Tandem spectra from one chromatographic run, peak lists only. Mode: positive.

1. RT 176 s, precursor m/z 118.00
55.91; 23 / 57.91; 16 / 58.04; 79 / 59.04; 24 / 59.05; 7 / 59.89; 7 / 59.90; 7 / 71.89; 42 / 72.90; 100 / 118.03; 45

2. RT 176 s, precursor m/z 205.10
55.91; 47 / 56.91; 100 / 56.94; 19 / 72.90; 11 / 77.00; 33 / 77.00; 11 / 98.99; 13 / 115.00; 27 / 145.86; 76 / 148.99; 62

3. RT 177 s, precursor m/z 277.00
62.96; 67 / 76.97; 17 / 90.98; 32 / 119.00; 93 / 133.01; 42 / 161.03; 26 / 175.03; 41 / 231.07; 100 / 276.96; 26 / 277.09; 21

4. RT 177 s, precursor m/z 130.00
56.02; 100 / 59.90; 78 / 72.90; 24 / 77.00; 25 / 84.00; 9 / 84.04; 79

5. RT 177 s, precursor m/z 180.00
57.90; 55 / 94.02; 70 / 107.99; 100

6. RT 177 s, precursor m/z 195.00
55.90; 20 / 91.01; 100

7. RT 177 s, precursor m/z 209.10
71.89; 16 / 72.90; 25 / 132.84; 100 / 149.84; 70 / 151.99; 16 / 167.84; 63 / 177.83; 12 / 190.84; 16 / 208.97; 8 / 209.05; 15

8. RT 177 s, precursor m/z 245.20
72.90; 100 / 113.90; 83

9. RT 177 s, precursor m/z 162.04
57.91; 100 / 58.91; 79 / 70.91; 19 / 72.90; 49 / 98.91; 34 / 99.92; 51

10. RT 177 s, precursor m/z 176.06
55.91; 79 / 56.91; 100 / 72.90; 40

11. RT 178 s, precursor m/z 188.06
55.90; 42 / 56.90; 18 / 56.91; 6 / 91.01; 12 / 145.99; 29 / 169.97; 21 / 187.96; 44 / 188.01; 100

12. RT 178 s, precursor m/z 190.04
70.91; 5 / 98.05; 26 / 144.03; 100 / 162.03; 44 / 172.06; 8 / 190.00; 24 / 190.05; 24

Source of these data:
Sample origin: Homo sapiens
Instrument: ABI Sciex 5600 TripleTOF
Sample: method: reversed phase C18 UPLC, ABI Sciex 5600 TripleTOF; time: 4 weeks on diet; material: serum; treatment: standardized isocaloric diet; diluted factor: 2.5; chromatography: Reversed phase; ACQUITY UPLC BEH C18 (100 x 2.1mm,1.7um)
Data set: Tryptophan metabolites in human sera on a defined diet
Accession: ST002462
